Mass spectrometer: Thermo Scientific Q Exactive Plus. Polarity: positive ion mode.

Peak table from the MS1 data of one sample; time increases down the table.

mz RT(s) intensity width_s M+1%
168.0656 76 5.2e5 3 -
147.0653 76 5.2e5 3 -
361.1714 76 4.9e5 2 -
304.1396 76 4.8e5 2 -
83.0494 76 4.8e5 3 -
194.0673 76 4.8e5 2 -
198.0760 76 4.7e5 2 -
318.1293 76 4.7e5 2 -
315.1553 76 4.7e5 3 -
315.0191 76 4.7e5 2 -
260.1242 76 4.6e5 3 -
200.1029 76 4.6e5 5 -
206.0483 76 4.6e5 2 -
182.0674 76 4.5e5 3 -
224.0917 76 4.5e5 2 -
173.0557 76 4.4e5 2 -
277.1033 76 4.4e5 3 -
188.1156 77 1.0e6 4 -
344.0908 77 5.8e5 3 -
132.0656 77 4.4e5 5 -
226.1075 78 7.6e5 3 -
188.1282 78 4.4e5 6 -
172.0604 79 1.4e6 5 -
228.0269 79 4.9e5 4 -
371.1447 80 2.2e6 5 19
115.0502 80 1.9e6 5 -
161.0809 80 1.4e6 5 -
260.1969 80 1.2e6 4 15
318.1197 80 1.1e6 5 14
385.1604 80 6.2e5 5 -
91.0542 81 2.8e6 5 7
143.0703 81 2.3e6 6 8
107.0490 81 6.3e5 10 -
125.0597 81 6.1e5 5 -
408.1763 81 5.1e5 5 19
103.0542 81 5.0e5 15 -
147.0440 82 4.0e6 4 8
205.1183 82 2.0e6 4 8
233.1496 82 1.7e6 5 12
95.0491 82 1.5e6 5 7
